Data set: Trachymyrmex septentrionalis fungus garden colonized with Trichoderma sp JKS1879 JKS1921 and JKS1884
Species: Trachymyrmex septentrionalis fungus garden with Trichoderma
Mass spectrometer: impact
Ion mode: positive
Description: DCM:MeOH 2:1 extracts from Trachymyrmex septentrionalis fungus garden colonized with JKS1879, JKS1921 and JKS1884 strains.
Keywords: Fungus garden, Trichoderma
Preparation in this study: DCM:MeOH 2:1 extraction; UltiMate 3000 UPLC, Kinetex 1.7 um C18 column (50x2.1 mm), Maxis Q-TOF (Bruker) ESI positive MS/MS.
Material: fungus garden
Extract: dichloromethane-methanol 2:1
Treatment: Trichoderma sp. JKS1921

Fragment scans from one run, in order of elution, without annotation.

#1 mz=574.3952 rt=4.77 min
# > 10 %
214.120, 215.176, 440.286, 327.203, 324.225, 328.205, 525.344, 216.180, 215.125, 211.145

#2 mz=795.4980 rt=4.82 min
# > 10 %
369.213, 256.130, 482.297, 567.346, 370.214, 483.300, 257.134
# ≤ 10 %
229.158, 341.219, 357.209

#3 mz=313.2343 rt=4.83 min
# > 10 %
313.237, 187.148
# ≤ 10 %
107.093, 104.070, 175.120, 231.084, 122.079, 197.097, 230.144, 135.122

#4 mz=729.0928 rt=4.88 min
# > 10 %
185.057, 300.098, 282.089, 284.104, 232.101, 399.146, 233.108, 254.092
# ≤ 10 %
301.099, 417.158

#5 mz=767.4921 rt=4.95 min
# > 10 %
412.254, 511.324, 612.408, 296.195, 381.248, 695.446, 610.395, 613.409, 608.375, 284.196

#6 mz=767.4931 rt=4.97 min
# > 10 %
612.409, 412.254, 381.247, 511.323, 509.306, 296.196, 497.312, 214.119, 613.414, 610.388

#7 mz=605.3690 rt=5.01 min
# > 10 %
256.129, 358.178, 215.177, 443.231, 468.281, 249.126, 355.198, 369.213, 245.096, 482.298

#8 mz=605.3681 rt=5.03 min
# > 10 %
256.130, 443.232, 358.178, 215.176, 369.212, 468.281, 355.197, 245.097, 249.128, 257.132

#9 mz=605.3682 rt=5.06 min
# > 10 %
256.130, 369.213, 249.126, 358.179, 468.281, 215.176, 443.231, 245.095, 257.129, 370.214

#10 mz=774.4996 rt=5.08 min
# > 10 %
381.251, 612.409, 296.197, 511.319, 412.252, 610.395, 284.198, 214.156, 695.447, 426.270

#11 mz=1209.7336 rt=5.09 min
# > 10 %
553.333, 468.281, 554.337, 369.211, 256.126
# ≤ 10 %
962.616, 567.348, 469.282, 961.602, 409.277

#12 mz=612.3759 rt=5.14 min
# > 10 %
256.130, 369.212, 358.179, 215.176, 443.231, 245.096, 482.297, 444.237, 370.215, 257.132

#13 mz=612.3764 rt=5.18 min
# > 10 %
256.130, 369.212, 443.230, 358.178, 215.176, 482.297, 245.096, 444.232, 370.215, 567.349

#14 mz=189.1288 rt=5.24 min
# > 10 %
107.054, 161.098, 146.076, 133.070, 132.061, 121.069, 131.054, 105.075, 128.066, 145.068

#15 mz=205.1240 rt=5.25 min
# > 10 %
107.054, 121.070, 177.092, 159.081, 144.062, 148.055, 147.044, 169.077, 133.064, 131.057

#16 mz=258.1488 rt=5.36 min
# > 10 %
149.064, 121.033, 147.084, 122.039, 175.114, 133.069, 161.099
# ≤ 10 %
150.061, 102.094, 168.080

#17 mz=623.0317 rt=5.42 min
# > 10 %
623.032, 540.006, 477.989, 558.015, 393.970, 455.986, 475.993, 413.976, 415.971, 541.008

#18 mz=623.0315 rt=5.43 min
# > 10 %
540.006, 623.032, 477.988, 558.015, 475.993, 455.985, 393.970, 415.972, 413.976, 541.007

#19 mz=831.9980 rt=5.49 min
# > 10 %
527.316, 512.305, 413.242, 381.248, 300.155, 498.292, 296.196, 608.378, 725.430, 513.310

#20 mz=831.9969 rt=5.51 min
# > 10 %
498.289, 318.300, 527.316, 413.240, 381.246, 725.414, 300.154, 528.321, 296.197, 499.296

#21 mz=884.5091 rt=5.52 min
# > 10 %
318.302, 498.289, 646.361, 413.238, 711.405, 300.159, 512.317, 647.358, 319.307, 415.193

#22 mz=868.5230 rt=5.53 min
# > 10 %
498.290, 614.386, 711.402, 413.239, 300.153, 381.248, 608.381, 318.300, 841.518, 296.198

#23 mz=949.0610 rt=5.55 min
# > 10 %
711.401, 774.462, 498.295, 612.407, 895.525, 413.240, 810.472, 712.408, 608.379, 896.522

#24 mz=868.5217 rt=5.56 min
# > 10 %
498.292, 300.156, 381.250, 711.398, 413.242, 608.371, 509.312, 399.222, 484.274, 499.294

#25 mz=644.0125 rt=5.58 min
# > 10 %
149.062, 333.201, 279.228, 337.110, 644.012
# ≤ 10 %
318.300, 105.038, 150.066, 315.121, 256.126

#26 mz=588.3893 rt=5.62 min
# > 10 %
148.100, 215.175, 253.159, 275.174, 130.090, 211.148, 225.165, 223.150, 377.290, 139.076

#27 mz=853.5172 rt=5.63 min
# > 10 %
612.406, 470.260, 683.370, 484.277, 498.291, 381.248, 385.207, 613.408, 471.263, 839.534

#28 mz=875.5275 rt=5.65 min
# > 10 %
512.306, 413.239, 498.291, 614.390, 300.154, 608.376, 381.250, 711.409, 725.421, 296.198

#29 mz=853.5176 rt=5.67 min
# > 10 %
484.275, 612.407, 697.385, 399.224, 381.247, 594.360, 498.289, 485.279, 296.196, 509.308

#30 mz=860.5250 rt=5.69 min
# > 10 %
484.276, 612.409, 697.389, 399.223, 608.377, 839.539, 381.249, 485.280, 286.141, 796.458

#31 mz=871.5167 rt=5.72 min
# > 10 %
498.290, 484.276, 628.402, 413.238, 634.387, 711.405, 697.390, 300.154, 296.195, 399.223

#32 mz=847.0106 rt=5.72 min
# > 10 %
498.291, 413.241, 300.156, 381.247, 584.378, 509.308, 697.390, 499.292, 296.197, 711.405

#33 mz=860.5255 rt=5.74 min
# > 10 %
498.293, 484.278, 612.410, 697.390, 381.249, 413.243, 613.410, 296.198, 385.209, 470.263

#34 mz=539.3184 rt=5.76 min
# > 10 %
242.114, 162.057, 355.198, 230.117, 120.050, 243.118, 101.076, 327.204, 114.060, 378.243

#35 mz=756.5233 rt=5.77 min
# > 10 %
354.236, 439.291, 184.075, 326.244, 508.310, 355.238, 453.305, 509.312, 321.170, 510.325

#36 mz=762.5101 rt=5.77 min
# > 10 %
762.510
# ≤ 10 %
184.074, 744.507, 617.397, 447.296, 413.241, 618.398

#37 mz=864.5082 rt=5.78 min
# > 10 %
498.293, 612.410, 711.406, 399.224, 381.249, 484.278, 413.239, 286.140, 499.295, 296.197

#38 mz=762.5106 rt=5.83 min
# > 10 %
762.510
# ≤ 10 %
184.074, 389.739, 617.399, 390.245, 744.498

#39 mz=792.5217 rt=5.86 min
# > 10 %
792.522
# ≤ 10 %
790.510, 355.194, 774.523, 775.513, 184.074, 242.116, 410.164, 647.408, 562.314

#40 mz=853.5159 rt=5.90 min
# > 10 %
612.408, 498.292, 697.387, 484.275, 413.239, 381.248, 399.223, 509.307, 300.156, 613.410

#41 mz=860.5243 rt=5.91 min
# > 10 %
498.292, 612.407, 413.239, 697.389, 381.249, 300.155, 608.376, 523.324, 839.536, 598.392

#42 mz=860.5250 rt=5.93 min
# > 10 %
498.292, 413.238, 598.392, 711.405, 300.155, 608.376, 381.249, 499.295, 825.518, 725.420

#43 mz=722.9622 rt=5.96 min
# > 10 %
256.130, 355.197, 369.213, 440.249, 409.280, 383.228, 454.264, 324.228, 298.176, 215.177

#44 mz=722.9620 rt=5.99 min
# > 10 %
369.213, 256.130, 454.265, 409.280, 370.216, 324.228, 215.177, 455.268, 284.161, 692.434

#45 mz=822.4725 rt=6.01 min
# > 10 %
256.129, 369.213, 454.264, 370.215, 257.133, 455.266
# ≤ 10 %
341.216, 128.076, 284.160

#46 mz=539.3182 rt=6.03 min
# > 10 %
256.129, 355.197, 128.074, 101.077, 257.132
# ≤ 10 %
228.135, 200.141, 356.200, 327.201

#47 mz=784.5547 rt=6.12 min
# > 10 %
184.075, 368.253, 467.321, 340.258, 255.170, 536.344, 369.257, 554.353, 468.321, 282.180

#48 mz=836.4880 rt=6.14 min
# > 10 %
256.129, 369.212, 454.265, 370.215, 455.268, 257.132
# ≤ 10 %
341.217, 383.229, 128.075

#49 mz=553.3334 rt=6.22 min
# > 10 %
256.129, 355.197, 128.074, 101.077, 257.133
# ≤ 10 %
369.210, 228.135, 200.142, 468.278

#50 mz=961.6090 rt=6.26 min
# > 10 %
468.280, 369.212, 553.333, 256.129, 469.283, 554.336, 370.215
# ≤ 10 %
409.281, 324.228, 257.132

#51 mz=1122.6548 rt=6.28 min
# > 10 %
498.291, 711.404, 895.526, 413.238, 810.472, 896.529, 712.407, 499.295, 811.476, 300.155

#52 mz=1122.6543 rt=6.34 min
# > 10 %
498.292, 711.404, 413.240, 895.526, 725.419, 499.296, 810.475, 712.409, 896.532, 300.156

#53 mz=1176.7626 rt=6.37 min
# > 10 %
554.317, 469.265, 555.320, 553.333, 409.279, 370.197, 470.268
# ≤ 10 %
962.594, 556.322, 468.280

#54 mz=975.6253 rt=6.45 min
# > 10 %
482.295, 369.212, 567.348, 256.129, 483.298, 568.349, 370.214
# ≤ 10 %
257.132, 409.279, 324.227

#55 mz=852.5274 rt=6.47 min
# > 10 %
482.296, 695.408, 612.407, 383.228, 468.280, 594.361, 381.248, 509.307, 825.519, 270.144

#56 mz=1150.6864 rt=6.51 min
# > 10 %
512.307, 739.435, 923.556, 413.239, 513.310, 838.505, 740.437, 924.561, 300.155, 839.507

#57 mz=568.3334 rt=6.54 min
# > 10 %
257.114, 370.198, 128.075, 256.130, 102.060, 258.116
# ≤ 10 %
342.200, 369.212, 215.141, 371.198

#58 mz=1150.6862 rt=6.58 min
# > 10 %
512.307, 725.420, 413.239, 909.547, 513.311, 824.491, 910.550, 726.424, 300.155, 825.495

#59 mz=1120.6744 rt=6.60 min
# > 10 %
496.313, 709.425, 482.295, 893.547, 397.241, 808.494, 497.314, 710.429, 752.434, 894.544

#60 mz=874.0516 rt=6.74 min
# > 10 %
482.297, 612.409, 496.312, 397.244, 709.426, 626.423, 381.249, 498.294, 284.160, 608.377
